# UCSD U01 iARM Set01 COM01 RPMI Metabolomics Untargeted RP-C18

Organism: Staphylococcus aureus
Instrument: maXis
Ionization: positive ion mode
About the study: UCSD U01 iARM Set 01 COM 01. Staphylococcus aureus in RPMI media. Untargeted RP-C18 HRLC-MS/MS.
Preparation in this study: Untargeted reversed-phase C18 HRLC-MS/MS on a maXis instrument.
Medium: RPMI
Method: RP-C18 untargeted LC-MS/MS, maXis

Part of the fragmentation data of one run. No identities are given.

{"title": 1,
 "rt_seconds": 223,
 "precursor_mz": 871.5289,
 "data": [[169.110, 0.07], [213.173, 0.10], [217.147, 0.13], [227.117, 0.18], [245.142, 0.14], [284.213, 0.08], [316.184, 0.08], [344.200, 1.00], [345.203, 0.16], [381.270, 0.06], [491.275, 0.09], [500.346, 0.06], [528.343, 0.12], [588.330, 0.56], [589.333, 0.19], [659.371, 0.18], [660.373, 0.07], [871.532, 0.31]]}

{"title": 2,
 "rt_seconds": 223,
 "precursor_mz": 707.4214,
 "data": [[70.075, 0.17], [116.082, 0.24], [141.113, 0.13], [169.109, 0.13], [183.162, 0.24], [186.136, 1.00], [211.158, 0.25], [214.132, 0.20], [229.169, 0.31], [230.128, 0.33], [244.143, 0.24], [284.141, 0.29], [326.225, 0.18], [397.227, 0.15], [438.256, 0.13], [543.331, 0.18], [600.863, 0.29], [601.367, 0.21]]}

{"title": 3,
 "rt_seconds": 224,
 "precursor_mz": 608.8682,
 "data": [[70.074, 0.59], [86.106, 0.26], [110.082, 0.29], [116.081, 0.35], [120.090, 0.21], [136.086, 0.23], [183.161, 0.78], [211.158, 0.41], [215.153, 0.19], [217.148, 0.39], [227.117, 0.22], [229.168, 1.00], [230.128, 0.37], [244.145, 0.26], [245.138, 0.45], [284.141, 0.21], [326.225, 0.24], [351.220, 0.21]]}

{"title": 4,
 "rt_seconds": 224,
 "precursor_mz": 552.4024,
 "data": [[70.075, 0.14], [86.106, 0.07], [136.087, 0.07], [155.093, 0.05], [183.162, 0.38], [184.165, 0.05], [211.158, 0.49], [212.161, 0.07], [217.147, 0.04], [229.169, 1.00], [230.129, 0.14], [230.172, 0.13], [231.112, 0.05], [245.140, 0.04], [324.247, 0.10], [337.242, 0.07], [342.257, 0.06], [552.404, 0.12]]}

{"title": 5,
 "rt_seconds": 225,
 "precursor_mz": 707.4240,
 "data": [[116.081, 0.21], [141.114, 0.13], [155.093, 0.14], [169.110, 0.15], [183.162, 0.30], [186.137, 1.00], [211.158, 0.27], [214.133, 0.21], [229.169, 0.39], [230.128, 0.12], [244.145, 0.22], [284.140, 0.29], [326.225, 0.17], [381.714, 0.14], [397.226, 0.18], [543.329, 0.14], [600.864, 0.27], [601.367, 0.20]]}

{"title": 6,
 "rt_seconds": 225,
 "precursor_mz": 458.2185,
 "data": [[70.075, 0.31], [86.107, 0.06], [110.082, 0.12], [116.082, 0.05], [129.113, 0.07], [136.085, 0.04], [154.063, 0.08], [156.151, 0.06], [183.163, 0.09], [202.067, 0.10], [213.177, 0.05], [215.155, 0.05], [223.163, 0.04], [226.136, 0.05], [229.169, 1.00], [230.171, 0.13], [348.186, 0.06], [366.195, 0.09]]}

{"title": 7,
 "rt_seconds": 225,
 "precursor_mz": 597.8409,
 "data": [[70.075, 0.67], [110.082, 0.42], [116.081, 0.57], [120.091, 0.52], [136.086, 0.65], [183.162, 0.72], [199.121, 0.34], [211.158, 0.40], [215.153, 0.41], [217.096, 0.69], [217.147, 0.33], [226.133, 0.46], [227.118, 0.46], [229.170, 0.98], [244.144, 0.84], [245.130, 1.00], [342.202, 0.41], [583.352, 0.65]]}

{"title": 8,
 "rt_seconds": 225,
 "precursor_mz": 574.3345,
 "data": [[70.076, 0.60], [120.092, 0.38], [171.162, 1.00], [187.121, 0.47], [199.121, 0.49], [199.158, 0.35], [217.147, 0.37], [227.117, 0.53], [229.133, 0.29], [229.169, 0.51], [245.143, 0.49], [342.200, 0.62], [344.201, 0.67], [427.293, 0.26], [455.290, 0.73], [472.315, 0.31], [474.768, 0.65], [475.271, 0.37]]}

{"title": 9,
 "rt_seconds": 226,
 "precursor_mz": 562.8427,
 "data": [[70.074, 0.32], [120.090, 0.40], [171.160, 0.83], [199.119, 0.67], [199.155, 0.26], [217.145, 0.41], [227.114, 0.74], [229.130, 0.35], [245.140, 0.60], [342.196, 0.85], [344.197, 0.82], [358.228, 0.28], [427.288, 0.42], [455.283, 1.00], [456.286, 0.31], [472.310, 0.54], [486.290, 0.24], [555.350, 0.32]]}

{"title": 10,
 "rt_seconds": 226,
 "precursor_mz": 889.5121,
 "data": [[217.145, 0.09], [229.166, 0.25], [235.156, 0.04], [245.140, 0.11], [263.152, 0.10], [286.190, 0.11], [360.207, 0.09], [383.245, 1.00], [384.248, 0.22], [399.220, 0.06], [507.281, 0.03], [530.318, 0.05], [627.373, 0.40], [628.376, 0.16], [629.381, 0.03], [661.358, 0.03], [790.442, 0.04], [889.514, 0.30]]}

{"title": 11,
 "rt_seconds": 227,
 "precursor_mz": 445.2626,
 "data": [[70.074, 0.20], [120.090, 0.09], [127.096, 0.14], [136.085, 1.00], [137.088, 0.14], [155.092, 0.33], [183.160, 0.06], [217.145, 0.48], [218.149, 0.06], [229.166, 0.63], [230.169, 0.11], [235.155, 0.24], [245.141, 0.29], [246.143, 0.07], [263.151, 0.07], [286.188, 0.20], [383.243, 0.22], [399.220, 0.13]]}

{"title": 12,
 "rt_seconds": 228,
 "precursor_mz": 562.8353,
 "data": [[70.074, 0.34], [120.089, 0.40], [171.157, 0.87], [195.121, 0.25], [199.116, 0.66], [199.153, 0.27], [217.142, 0.43], [227.111, 0.71], [229.127, 0.36], [245.137, 0.62], [342.191, 0.85], [344.192, 0.79], [358.223, 0.29], [427.282, 0.42], [455.277, 1.00], [456.281, 0.32], [472.304, 0.54], [555.343, 0.33]]}

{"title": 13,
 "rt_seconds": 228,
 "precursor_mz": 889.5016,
 "data": [[155.090, 0.03], [217.142, 0.09], [229.163, 0.23], [235.153, 0.04], [245.137, 0.10], [263.148, 0.09], [286.186, 0.11], [360.202, 0.09], [383.240, 1.00], [384.243, 0.21], [399.214, 0.06], [507.273, 0.04], [530.310, 0.05], [627.365, 0.40], [628.367, 0.16], [629.372, 0.03], [790.431, 0.04], [889.501, 0.29]]}

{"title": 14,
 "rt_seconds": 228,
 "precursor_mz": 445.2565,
 "data": [[70.074, 0.18], [120.089, 0.07], [127.095, 0.11], [136.084, 1.00], [137.086, 0.08], [155.089, 0.28], [183.156, 0.05], [217.142, 0.32], [218.146, 0.07], [229.163, 0.46], [230.168, 0.09], [235.153, 0.22], [245.138, 0.24], [246.140, 0.07], [263.150, 0.06], [286.185, 0.15], [383.240, 0.17], [399.214, 0.11]]}

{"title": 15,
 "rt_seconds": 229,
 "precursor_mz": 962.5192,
 "data": [[217.142, 0.18], [227.111, 0.33], [245.137, 0.23], [268.175, 0.16], [326.181, 0.61], [327.184, 0.09], [471.236, 0.21], [473.250, 0.16], [548.284, 1.00], [549.288, 0.27], [570.305, 0.24], [641.344, 0.10], [740.414, 0.24], [741.418, 0.11], [792.410, 0.72], [793.414, 0.33], [794.415, 0.10], [962.519, 0.72]]}

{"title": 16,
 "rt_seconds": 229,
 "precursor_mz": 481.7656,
 "data": [[70.073, 0.10], [72.089, 0.07], [110.080, 0.06], [120.088, 1.00], [121.091, 0.11], [143.126, 0.08], [169.106, 0.05], [199.116, 0.13], [217.142, 0.23], [223.116, 0.16], [223.163, 0.05], [227.110, 0.40], [228.113, 0.06], [229.163, 0.06], [244.140, 0.06], [245.138, 0.21], [326.180, 0.15], [471.233, 0.07]]}

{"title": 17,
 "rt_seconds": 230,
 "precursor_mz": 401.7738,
 "data": [[70.073, 0.35], [110.079, 0.50], [166.068, 0.39], [178.142, 0.13], [183.157, 0.14], [197.137, 0.16], [211.151, 0.11], [223.163, 0.27], [224.163, 0.10], [229.164, 0.46], [234.134, 0.29], [243.143, 0.27], [251.159, 1.00], [252.164, 0.14], [261.143, 0.21], [364.246, 0.46], [365.249, 0.12], [376.208, 0.25]]}

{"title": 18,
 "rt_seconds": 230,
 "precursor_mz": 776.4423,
 "data": [[197.137, 0.10], [230.122, 0.21], [245.122, 1.00], [246.126, 0.13], [296.206, 0.15], [331.171, 0.14], [342.192, 0.10], [355.171, 0.07], [395.277, 0.08], [397.256, 0.06], [455.277, 0.12], [583.338, 0.32], [584.341, 0.12], [608.356, 0.06], [626.366, 0.09], [707.424, 0.10], [725.436, 0.21], [726.438, 0.09]]}

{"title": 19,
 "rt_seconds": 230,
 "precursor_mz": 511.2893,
 "data": [[70.073, 0.37], [72.089, 0.12], [116.078, 0.23], [120.089, 0.36], [171.158, 0.31], [195.121, 0.18], [217.142, 0.27], [229.166, 0.11], [245.125, 1.00], [246.126, 0.17], [283.138, 0.52], [342.192, 0.38], [343.194, 0.12], [358.222, 0.13], [427.280, 0.17], [455.278, 0.40], [456.280, 0.11], [472.303, 0.18]]}

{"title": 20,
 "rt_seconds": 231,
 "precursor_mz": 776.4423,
 "data": [[169.142, 0.07], [197.137, 0.12], [230.122, 0.23], [245.122, 1.00], [246.125, 0.12], [296.206, 0.17], [331.171, 0.13], [342.192, 0.10], [355.171, 0.07], [395.276, 0.08], [397.256, 0.07], [455.277, 0.13], [583.336, 0.32], [584.340, 0.13], [626.365, 0.10], [707.424, 0.10], [725.435, 0.19], [726.437, 0.08]]}

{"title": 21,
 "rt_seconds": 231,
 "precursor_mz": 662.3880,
 "data": [[70.074, 0.10], [86.105, 0.07], [197.137, 0.07], [199.116, 0.07], [229.163, 0.08], [245.122, 1.00], [246.126, 0.13], [296.206, 0.08], [298.185, 0.22], [342.191, 0.14], [355.172, 0.07], [397.255, 0.24], [427.281, 0.07], [455.278, 0.14], [496.324, 0.25], [497.328, 0.07], [583.337, 0.21], [584.339, 0.07]]}

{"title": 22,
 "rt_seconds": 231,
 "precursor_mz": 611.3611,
 "data": [[70.073, 0.11], [86.104, 0.07], [120.088, 0.09], [169.142, 0.16], [197.137, 0.28], [201.131, 0.08], [245.122, 1.00], [246.126, 0.14], [296.207, 0.31], [297.210, 0.06], [342.191, 0.19], [355.170, 0.06], [395.276, 0.15], [427.281, 0.07], [455.278, 0.17], [492.331, 0.09], [583.337, 0.21], [584.341, 0.08]]}

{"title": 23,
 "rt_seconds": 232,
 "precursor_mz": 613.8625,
 "data": [[70.074, 0.13], [86.104, 0.07], [120.089, 0.09], [169.142, 0.16], [197.137, 0.32], [217.141, 0.07], [245.122, 1.00], [246.125, 0.13], [296.206, 0.30], [297.210, 0.06], [342.190, 0.21], [355.173, 0.07], [395.276, 0.17], [427.282, 0.08], [455.277, 0.16], [492.330, 0.10], [583.337, 0.22], [584.340, 0.08]]}

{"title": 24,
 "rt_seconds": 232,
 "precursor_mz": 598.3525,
 "data": [[70.073, 0.54], [116.078, 0.30], [120.088, 0.37], [136.083, 0.29], [143.125, 0.44], [155.088, 0.22], [171.120, 0.48], [183.157, 0.30], [199.116, 0.25], [217.141, 1.00], [227.112, 0.36], [229.163, 0.58], [245.131, 0.67], [340.142, 0.23], [342.191, 0.37], [344.191, 0.51], [455.274, 0.36], [583.337, 0.51]]}

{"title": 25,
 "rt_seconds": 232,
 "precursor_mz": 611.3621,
 "data": [[70.073, 0.16], [86.104, 0.09], [120.089, 0.09], [148.069, 0.06], [169.142, 0.16], [197.137, 0.31], [217.143, 0.09], [245.123, 1.00], [246.126, 0.13], [296.207, 0.30], [342.191, 0.19], [355.171, 0.06], [395.276, 0.18], [427.282, 0.08], [455.277, 0.17], [492.329, 0.08], [583.338, 0.21], [584.342, 0.08]]}

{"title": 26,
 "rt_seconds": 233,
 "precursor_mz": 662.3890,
 "data": [[70.073, 0.14], [86.104, 0.12], [169.141, 0.07], [197.137, 0.10], [199.116, 0.11], [227.112, 0.08], [229.163, 0.17], [244.138, 0.19], [245.122, 1.00], [246.126, 0.12], [296.205, 0.07], [298.187, 0.22], [342.191, 0.14], [397.255, 0.24], [455.278, 0.14], [496.325, 0.20], [583.339, 0.20], [584.342, 0.10]]}

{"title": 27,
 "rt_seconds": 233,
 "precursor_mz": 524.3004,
 "data": [[70.073, 0.41], [110.080, 0.41], [116.078, 0.26], [136.083, 0.32], [169.084, 0.52], [181.104, 0.43], [183.157, 0.35], [215.148, 1.00], [217.144, 0.24], [225.148, 0.53], [227.165, 0.24], [229.163, 0.88], [251.160, 0.29], [266.136, 0.25], [282.169, 0.63], [310.165, 0.66], [395.239, 0.46], [411.213, 0.35]]}

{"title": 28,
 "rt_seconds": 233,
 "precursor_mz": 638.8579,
 "data": [[70.073, 0.26], [110.079, 0.20], [116.078, 0.15], [129.109, 0.09], [136.084, 0.10], [155.089, 0.12], [183.158, 0.25], [203.111, 0.13], [211.153, 0.17], [212.111, 0.09], [215.147, 0.10], [227.112, 0.10], [229.163, 1.00], [230.167, 0.11], [244.139, 0.18], [245.124, 0.16], [284.137, 0.12], [326.217, 0.10]]}

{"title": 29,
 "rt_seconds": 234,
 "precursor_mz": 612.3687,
 "data": [[70.073, 0.33], [120.088, 0.32], [169.142, 0.25], [171.157, 0.81], [197.136, 0.32], [199.116, 0.44], [199.152, 0.96], [217.141, 0.24], [227.112, 0.58], [229.128, 0.28], [245.124, 1.00], [296.206, 0.26], [342.191, 0.61], [344.192, 0.97], [455.276, 0.49], [472.304, 0.23], [583.337, 0.94], [584.338, 0.30]]}

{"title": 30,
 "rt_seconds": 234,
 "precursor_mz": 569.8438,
 "data": [[70.074, 0.32], [86.104, 0.36], [120.089, 0.25], [171.157, 0.36], [183.156, 0.19], [185.174, 0.42], [199.116, 0.25], [213.168, 0.36], [217.142, 0.32], [227.111, 0.27], [229.164, 0.59], [245.125, 1.00], [342.192, 0.54], [358.216, 0.27], [427.283, 0.25], [455.276, 0.50], [456.278, 0.19], [472.304, 0.20]]}

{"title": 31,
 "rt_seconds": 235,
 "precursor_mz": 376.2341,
 "data": [[70.073, 0.03], [91.060, 0.08], [106.072, 0.22], [118.072, 0.15], [132.088, 0.03], [145.107, 0.04], [147.122, 0.03], [158.069, 0.03], [167.089, 0.03], [174.136, 1.00], [175.138, 0.08], [217.142, 0.17], [218.143, 0.04], [231.159, 0.19], [232.162, 0.05], [259.150, 0.06], [263.149, 0.42], [264.151, 0.04]]}

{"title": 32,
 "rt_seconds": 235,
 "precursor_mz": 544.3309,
 "data": [[70.074, 0.33], [110.079, 0.61], [116.078, 0.79], [120.089, 0.30], [127.094, 0.70], [155.090, 1.00], [183.159, 0.57], [211.153, 0.38], [217.144, 0.24], [223.162, 0.29], [229.163, 0.77], [251.160, 0.31], [279.155, 0.29], [287.151, 0.18], [302.162, 0.17], [348.214, 0.46], [392.240, 0.27], [461.299, 0.36]]}

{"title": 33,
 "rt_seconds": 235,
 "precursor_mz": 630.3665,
 "data": [[70.073, 0.21], [86.104, 0.09], [110.078, 0.10], [116.078, 0.08], [183.158, 0.16], [187.116, 0.23], [211.152, 0.11], [215.113, 0.07], [217.140, 0.08], [227.113, 0.09], [229.163, 1.00], [230.166, 0.14], [244.138, 0.18], [245.124, 0.18], [255.118, 0.08], [283.119, 0.09], [326.218, 0.07], [583.339, 0.08]]}

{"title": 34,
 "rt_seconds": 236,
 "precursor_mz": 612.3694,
 "data": [[70.073, 0.20], [120.089, 0.24], [171.157, 0.78], [199.116, 0.44], [199.153, 1.00], [217.142, 0.22], [227.111, 0.54], [229.127, 0.28], [245.134, 0.34], [342.191, 0.46], [344.192, 0.82], [358.222, 0.18], [427.281, 0.22], [455.277, 0.47], [472.303, 0.22], [555.343, 0.16], [583.338, 0.66], [584.341, 0.29]]}

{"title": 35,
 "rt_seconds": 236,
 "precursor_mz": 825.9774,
 "data": [[197.137, 0.12], [199.116, 0.16], [227.111, 0.32], [229.128, 0.12], [230.123, 0.26], [296.207, 0.21], [331.171, 0.20], [344.192, 1.00], [345.195, 0.19], [395.276, 0.12], [455.277, 0.15], [583.337, 0.47], [584.341, 0.19], [626.364, 0.19], [707.424, 0.18], [708.423, 0.10], [725.435, 0.42], [726.439, 0.19]]}

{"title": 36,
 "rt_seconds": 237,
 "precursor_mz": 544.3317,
 "data": [[70.073, 0.44], [86.105, 0.17], [110.079, 0.39], [116.078, 0.56], [120.090, 0.40], [127.094, 0.25], [141.073, 0.14], [155.088, 0.38], [183.159, 0.29], [201.133, 0.13], [211.113, 0.12], [211.152, 0.18], [215.148, 0.12], [229.163, 1.00], [230.167, 0.16], [233.138, 0.11], [251.159, 0.11], [279.152, 0.11]]}

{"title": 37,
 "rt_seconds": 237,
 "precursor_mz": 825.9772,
 "data": [[197.136, 0.16], [199.116, 0.20], [227.111, 0.35], [229.127, 0.13], [230.122, 0.33], [296.206, 0.27], [331.171, 0.21], [342.191, 0.14], [344.192, 1.00], [345.194, 0.17], [395.276, 0.15], [455.276, 0.18], [583.337, 0.52], [584.341, 0.19], [626.365, 0.19], [707.424, 0.18], [725.436, 0.36], [726.437, 0.15]]}

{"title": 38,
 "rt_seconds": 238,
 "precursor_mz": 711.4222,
 "data": [[70.073, 0.10], [199.116, 0.35], [227.111, 0.47], [229.127, 0.22], [245.126, 0.09], [247.137, 0.10], [296.206, 0.09], [298.186, 0.27], [342.191, 0.14], [344.192, 1.00], [345.194, 0.18], [397.255, 0.34], [398.258, 0.08], [455.277, 0.18], [496.325, 0.32], [497.329, 0.10], [583.337, 0.36], [584.342, 0.13]]}

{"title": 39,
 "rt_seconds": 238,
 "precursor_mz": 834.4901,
 "data": [[199.116, 0.18], [227.111, 0.36], [229.162, 0.26], [230.122, 0.40], [244.138, 0.33], [245.124, 0.50], [296.205, 0.24], [331.171, 0.24], [344.192, 1.00], [345.194, 0.22], [395.277, 0.16], [455.276, 0.16], [583.336, 0.53], [584.340, 0.17], [626.366, 0.17], [707.423, 0.16], [725.435, 0.38], [726.438, 0.18]]}

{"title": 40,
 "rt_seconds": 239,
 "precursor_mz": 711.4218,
 "data": [[70.074, 0.13], [199.116, 0.42], [227.111, 0.52], [229.126, 0.22], [229.163, 0.12], [245.127, 0.11], [247.137, 0.14], [298.186, 0.32], [342.191, 0.18], [344.191, 1.00], [345.195, 0.22], [397.255, 0.41], [427.282, 0.11], [455.276, 0.23], [496.325, 0.36], [497.328, 0.12], [583.337, 0.38], [584.340, 0.16]]}

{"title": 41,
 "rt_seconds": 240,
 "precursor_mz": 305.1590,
 "data": [[130.073, 0.64], [132.052, 1.00], [133.053, 0.08], [146.068, 0.20], [147.098, 0.06], [156.054, 0.06], [157.084, 0.38], [158.068, 0.90], [159.072, 0.08], [172.120, 0.10], [173.079, 0.14], [174.063, 0.20], [175.094, 0.25], [186.133, 0.09], [198.136, 0.07], [201.074, 0.08], [219.085, 0.38], [243.154, 0.07]]}

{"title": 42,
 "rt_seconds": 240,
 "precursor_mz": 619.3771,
 "data": [[199.116, 0.08], [213.168, 0.08], [227.112, 0.09], [229.162, 0.16], [245.130, 0.08], [331.963, 0.09], [344.194, 0.09], [351.970, 0.08], [393.980, 0.12], [413.985, 0.11], [415.982, 0.09], [455.998, 0.14], [476.005, 0.20], [478.002, 0.33], [540.018, 1.00], [541.021, 0.08], [558.028, 0.33], [583.337, 0.15]]}

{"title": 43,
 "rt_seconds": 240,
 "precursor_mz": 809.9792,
 "data": [[70.074, 0.07], [155.090, 0.07], [183.157, 0.08], [186.132, 0.17], [211.151, 0.10], [229.164, 0.20], [230.124, 0.07], [244.137, 0.07], [245.124, 0.09], [263.147, 0.39], [284.134, 0.09], [326.217, 0.09], [344.193, 0.09], [360.202, 1.00], [361.205, 0.27], [638.363, 0.09], [700.908, 0.09], [701.411, 0.09]]}

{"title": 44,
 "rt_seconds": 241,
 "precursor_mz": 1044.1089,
 "data": [[245.122, 1.00], [246.125, 0.12], [342.192, 0.08], [355.171, 0.06], [373.182, 0.07], [455.278, 0.11], [472.304, 0.06], [555.343, 0.04], [583.338, 0.34], [584.340, 0.12], [638.365, 0.06], [827.447, 0.40], [828.451, 0.18], [829.454, 0.05], [865.497, 0.06], [926.517, 0.04], [1032.632, 0.09], [1033.634, 0.05]]}

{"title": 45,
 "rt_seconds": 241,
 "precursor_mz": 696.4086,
 "data": [[70.074, 0.10], [86.105, 0.12], [120.088, 0.12], [200.147, 0.46], [217.141, 0.09], [228.142, 0.12], [229.163, 0.11], [245.122, 1.00], [246.126, 0.12], [308.206, 0.09], [342.192, 0.21], [409.255, 0.09], [427.281, 0.11], [455.277, 0.19], [472.302, 0.10], [583.338, 0.32], [584.341, 0.11], [638.364, 0.18]]}

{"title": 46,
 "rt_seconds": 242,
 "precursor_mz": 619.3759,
 "data": [[185.173, 0.13], [213.168, 0.17], [227.112, 0.12], [229.162, 0.11], [331.962, 0.08], [344.192, 0.20], [351.971, 0.09], [393.981, 0.19], [413.985, 0.10], [415.984, 0.12], [455.276, 0.09], [455.998, 0.16], [476.002, 0.18], [478.001, 0.39], [540.019, 1.00], [541.020, 0.09], [558.028, 0.31], [583.338, 0.13]]}

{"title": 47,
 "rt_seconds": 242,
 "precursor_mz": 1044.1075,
 "data": [[245.122, 1.00], [246.125, 0.11], [342.191, 0.09], [355.171, 0.08], [373.182, 0.07], [455.276, 0.11], [472.304, 0.06], [486.278, 0.04], [555.342, 0.04], [583.336, 0.39], [584.340, 0.12], [638.363, 0.07], [827.447, 0.41], [828.449, 0.18], [829.453, 0.06], [865.496, 0.06], [1032.630, 0.09], [1033.634, 0.06]]}

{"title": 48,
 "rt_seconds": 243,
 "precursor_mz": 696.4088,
 "data": [[70.073, 0.15], [86.104, 0.10], [120.088, 0.09], [155.126, 0.11], [200.147, 0.48], [217.142, 0.11], [228.143, 0.13], [229.162, 0.16], [245.122, 1.00], [246.127, 0.12], [342.191, 0.26], [409.255, 0.11], [455.276, 0.19], [472.304, 0.10], [537.314, 0.09], [583.336, 0.31], [584.338, 0.14], [638.365, 0.18]]}

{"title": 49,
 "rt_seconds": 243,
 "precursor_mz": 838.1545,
 "data": [[226.127, 0.10], [245.122, 1.00], [246.125, 0.13], [296.206, 0.08], [340.172, 0.16], [342.190, 0.14], [427.281, 0.06], [453.257, 0.18], [455.276, 0.16], [472.305, 0.07], [583.337, 0.38], [584.340, 0.12], [635.365, 0.06], [638.365, 0.11], [653.374, 0.19], [654.378, 0.06], [827.448, 0.17], [828.450, 0.08]]}

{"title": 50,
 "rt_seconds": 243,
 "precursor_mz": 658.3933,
 "data": [[70.073, 0.23], [120.088, 0.14], [169.141, 0.12], [183.156, 0.13], [195.122, 0.12], [197.137, 0.18], [217.141, 0.18], [227.111, 0.16], [229.163, 0.20], [245.122, 1.00], [246.128, 0.13], [342.191, 0.27], [344.191, 0.16], [427.283, 0.12], [455.275, 0.23], [472.300, 0.12], [583.337, 0.35], [584.339, 0.14]]}

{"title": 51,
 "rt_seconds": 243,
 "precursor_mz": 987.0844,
 "data": [[229.162, 0.08], [244.138, 0.04], [245.122, 1.00], [246.125, 0.12], [342.191, 0.10], [344.192, 0.04], [355.172, 0.07], [373.182, 0.06], [455.277, 0.11], [456.279, 0.04], [472.302, 0.05], [549.280, 0.04], [555.343, 0.05], [583.337, 0.33], [584.340, 0.14], [751.453, 0.07], [827.446, 0.25], [828.451, 0.10]]}

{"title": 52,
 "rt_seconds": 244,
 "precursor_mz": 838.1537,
 "data": [[70.073, 0.07], [226.127, 0.09], [229.163, 0.07], [245.122, 1.00], [246.124, 0.13], [296.206, 0.07], [340.170, 0.14], [342.190, 0.14], [453.256, 0.15], [455.276, 0.14], [472.302, 0.06], [555.341, 0.07], [583.337, 0.34], [584.339, 0.14], [638.366, 0.10], [653.374, 0.15], [827.447, 0.15], [828.450, 0.07]]}

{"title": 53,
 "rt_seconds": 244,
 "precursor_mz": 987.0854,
 "data": [[148.069, 0.04], [229.163, 0.07], [230.122, 0.04], [245.122, 1.00], [246.125, 0.12], [342.191, 0.10], [344.191, 0.06], [355.170, 0.06], [356.157, 0.04], [373.183, 0.07], [455.276, 0.11], [472.305, 0.05], [583.337, 0.32], [584.340, 0.11], [638.368, 0.04], [751.450, 0.05], [827.447, 0.24], [828.447, 0.11]]}

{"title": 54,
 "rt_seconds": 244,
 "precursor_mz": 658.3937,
 "data": [[70.073, 0.17], [120.088, 0.18], [169.140, 0.10], [183.156, 0.16], [197.137, 0.15], [211.153, 0.09], [217.140, 0.15], [227.112, 0.12], [229.163, 0.21], [245.123, 1.00], [246.126, 0.12], [296.207, 0.11], [308.206, 0.10], [342.190, 0.22], [344.191, 0.15], [455.276, 0.18], [583.339, 0.22], [584.338, 0.10]]}

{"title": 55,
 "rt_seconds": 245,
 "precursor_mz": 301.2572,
 "data": [[84.089, 1.00], [85.091, 0.10], [85.110, 0.10], [86.104, 0.05], [129.110, 0.28], [130.094, 0.77], [147.121, 0.37], [200.173, 0.05], [301.258, 0.09]]}

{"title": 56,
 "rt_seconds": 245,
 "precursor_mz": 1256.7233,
 "data": [[245.122, 0.80], [246.125, 0.10], [342.190, 0.09], [355.171, 0.08], [373.181, 0.11], [453.257, 0.14], [455.275, 0.15], [583.336, 0.64], [584.339, 0.18], [635.366, 0.08], [638.361, 0.08], [653.375, 0.41], [654.377, 0.13], [827.447, 1.00], [828.449, 0.46], [829.453, 0.13], [926.518, 0.13], [1032.629, 0.14]]}

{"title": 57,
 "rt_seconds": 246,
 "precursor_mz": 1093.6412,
 "data": [[199.116, 0.06], [227.111, 0.19], [229.126, 0.06], [342.191, 0.06], [344.192, 1.00], [345.194, 0.16], [454.241, 0.05], [455.276, 0.07], [472.251, 0.09], [583.336, 0.26], [584.339, 0.09], [638.364, 0.07], [865.495, 0.07], [926.518, 0.47], [927.520, 0.22], [928.522, 0.07], [1032.631, 0.09], [1033.634, 0.05]]}

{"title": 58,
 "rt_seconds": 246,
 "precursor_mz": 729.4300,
 "data": [[70.073, 0.20], [199.116, 0.34], [200.148, 0.80], [217.142, 0.18], [227.111, 0.52], [228.143, 0.28], [229.126, 0.17], [229.162, 0.25], [245.134, 0.24], [342.192, 0.38], [344.191, 1.00], [345.196, 0.20], [455.277, 0.37], [472.303, 0.20], [537.315, 0.17], [583.337, 0.82], [584.338, 0.28], [638.367, 0.36]]}

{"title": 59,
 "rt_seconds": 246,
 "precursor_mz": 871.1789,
 "data": [[199.116, 0.16], [226.127, 0.11], [227.111, 0.31], [229.127, 0.12], [245.125, 0.11], [296.206, 0.10], [340.171, 0.19], [342.191, 0.14], [344.191, 1.00], [345.194, 0.21], [453.258, 0.24], [455.276, 0.19], [583.337, 0.52], [584.340, 0.18], [635.364, 0.10], [638.365, 0.17], [653.376, 0.27], [654.380, 0.10]]}

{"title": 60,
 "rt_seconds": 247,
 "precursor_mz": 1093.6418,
 "data": [[199.116, 0.07], [227.111, 0.20], [229.126, 0.06], [342.191, 0.07], [344.191, 1.00], [345.194, 0.16], [454.240, 0.05], [455.275, 0.08], [472.252, 0.08], [583.336, 0.29], [584.339, 0.10], [638.364, 0.08], [865.496, 0.07], [926.518, 0.44], [927.519, 0.21], [928.523, 0.07], [1032.630, 0.09], [1033.633, 0.05]]}

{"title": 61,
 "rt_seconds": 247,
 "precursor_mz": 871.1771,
 "data": [[199.116, 0.14], [226.127, 0.11], [227.111, 0.30], [229.126, 0.09], [296.206, 0.09], [340.171, 0.19], [342.190, 0.14], [344.191, 1.00], [345.194, 0.17], [453.256, 0.23], [455.275, 0.16], [472.304, 0.08], [583.337, 0.46], [584.339, 0.17], [635.365, 0.10], [638.365, 0.14], [653.377, 0.28], [654.378, 0.11]]}

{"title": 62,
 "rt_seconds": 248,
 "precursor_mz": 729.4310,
 "data": [[70.073, 0.21], [199.115, 0.35], [200.147, 0.89], [227.112, 0.58], [228.141, 0.27], [229.127, 0.25], [229.162, 0.21], [245.134, 0.24], [308.206, 0.20], [342.190, 0.40], [344.191, 1.00], [345.196, 0.22], [455.276, 0.36], [555.344, 0.20], [583.337, 0.78], [584.337, 0.36], [638.365, 0.35], [639.368, 0.19]]}

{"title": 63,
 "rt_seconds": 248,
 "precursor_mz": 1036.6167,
 "data": [[199.116, 0.07], [227.111, 0.20], [229.125, 0.06], [245.127, 0.04], [247.137, 0.05], [342.192, 0.08], [344.191, 1.00], [345.194, 0.15], [454.241, 0.04], [455.276, 0.09], [472.251, 0.09], [472.304, 0.05], [583.337, 0.26], [584.339, 0.09], [751.449, 0.06], [926.518, 0.26], [927.521, 0.12], [928.520, 0.05]]}

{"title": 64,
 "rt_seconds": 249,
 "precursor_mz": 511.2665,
 "data": [[70.073, 0.02], [120.088, 0.02], [130.073, 0.14], [227.126, 1.00], [228.130, 0.16], [229.163, 0.10], [230.164, 0.03], [255.121, 0.94], [256.126, 0.16], [283.116, 0.19], [284.122, 0.04]]}

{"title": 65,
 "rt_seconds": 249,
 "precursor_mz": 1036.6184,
 "data": [[199.116, 0.06], [227.112, 0.19], [229.127, 0.06], [229.163, 0.04], [247.137, 0.05], [342.192, 0.08], [344.191, 1.00], [345.194, 0.17], [454.240, 0.05], [455.275, 0.11], [472.253, 0.07], [472.302, 0.05], [583.336, 0.27], [584.338, 0.09], [751.448, 0.07], [926.517, 0.26], [927.520, 0.13], [928.520, 0.05]]}

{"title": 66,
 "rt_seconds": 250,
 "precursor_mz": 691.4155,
 "data": [[70.074, 0.38], [120.088, 0.32], [183.155, 0.48], [199.116, 0.53], [211.153, 0.65], [217.140, 0.35], [227.112, 0.53], [229.126, 0.42], [229.164, 0.83], [245.132, 0.45], [342.192, 0.58], [344.194, 0.94], [427.275, 0.35], [455.277, 0.52], [472.301, 0.35], [486.281, 0.28], [583.337, 1.00], [584.345, 0.38]]}

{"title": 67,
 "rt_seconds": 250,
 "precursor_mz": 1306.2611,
 "data": [[227.111, 0.15], [344.191, 1.00], [345.194, 0.15], [453.255, 0.09], [454.243, 0.08], [455.274, 0.10], [472.251, 0.13], [583.334, 0.41], [584.339, 0.13], [635.361, 0.09], [638.364, 0.08], [653.374, 0.34], [654.374, 0.14], [926.517, 0.85], [927.518, 0.42], [928.521, 0.11], [1025.586, 0.09], [1032.630, 0.11]]}

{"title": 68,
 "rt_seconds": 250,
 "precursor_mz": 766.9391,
 "data": [[169.141, 0.45], [199.116, 0.19], [227.111, 0.37], [229.127, 0.15], [310.149, 0.39], [342.190, 0.24], [344.191, 0.86], [345.195, 0.17], [381.223, 0.57], [409.219, 1.00], [410.221, 0.23], [455.277, 0.29], [480.293, 0.23], [508.288, 0.77], [509.291, 0.26], [583.336, 0.72], [584.340, 0.27], [607.357, 0.18]]}

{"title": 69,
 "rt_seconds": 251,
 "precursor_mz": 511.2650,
 "data": [[70.075, 0.05], [110.078, 0.04], [116.078, 0.03], [120.088, 0.06], [130.072, 0.14], [155.087, 0.03], [209.100, 0.04], [227.125, 1.00], [228.129, 0.21], [229.130, 0.03], [229.164, 0.19], [230.169, 0.04], [245.124, 0.09], [255.121, 0.97], [256.124, 0.14], [283.119, 0.13], [284.116, 0.04], [342.187, 0.04]]}

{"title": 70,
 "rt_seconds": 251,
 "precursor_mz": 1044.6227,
 "data": [[227.111, 0.20], [229.126, 0.07], [229.163, 0.11], [245.122, 0.61], [342.191, 0.12], [344.191, 1.00], [345.195, 0.22], [455.276, 0.16], [472.249, 0.07], [583.336, 0.50], [584.339, 0.16], [638.365, 0.07], [827.447, 0.24], [828.446, 0.07], [926.517, 0.32], [927.517, 0.17], [928.523, 0.08], [1032.631, 0.08]]}

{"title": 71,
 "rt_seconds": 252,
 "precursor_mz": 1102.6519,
 "data": [[199.115, 0.07], [227.110, 0.16], [229.162, 0.08], [245.122, 0.15], [342.190, 0.08], [344.191, 1.00], [345.195, 0.16], [455.274, 0.08], [472.251, 0.10], [472.304, 0.06], [583.336, 0.34], [584.338, 0.12], [638.364, 0.07], [827.448, 0.06], [926.517, 0.39], [927.520, 0.18], [991.068, 0.06], [1032.630, 0.08]]}

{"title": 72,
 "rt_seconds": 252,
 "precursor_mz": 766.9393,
 "data": [[169.142, 0.44], [199.115, 0.23], [227.110, 0.34], [229.126, 0.17], [245.129, 0.19], [310.149, 0.45], [342.191, 0.27], [344.191, 0.90], [381.223, 0.56], [409.219, 1.00], [410.222, 0.27], [455.276, 0.31], [480.293, 0.24], [508.288, 0.77], [509.292, 0.24], [583.336, 0.74], [584.340, 0.25], [607.357, 0.18]]}

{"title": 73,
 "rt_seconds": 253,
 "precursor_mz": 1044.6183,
 "data": [[227.111, 0.20], [229.162, 0.15], [230.123, 0.08], [245.122, 0.64], [246.125, 0.08], [342.192, 0.12], [344.191, 1.00], [345.195, 0.16], [455.274, 0.16], [472.253, 0.09], [583.336, 0.52], [584.340, 0.13], [638.363, 0.10], [827.447, 0.24], [828.453, 0.12], [926.517, 0.30], [927.519, 0.18], [1032.637, 0.09]]}

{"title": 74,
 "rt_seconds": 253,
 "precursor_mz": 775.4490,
 "data": [[70.072, 0.27], [169.142, 0.26], [199.117, 0.32], [227.111, 0.37], [229.128, 0.22], [229.163, 1.00], [230.123, 0.27], [244.139, 0.28], [245.124, 0.75], [296.113, 0.51], [324.107, 0.69], [344.192, 0.90], [381.227, 0.28], [409.220, 0.45], [455.276, 0.35], [508.286, 0.40], [540.186, 0.23], [583.336, 0.64]]}
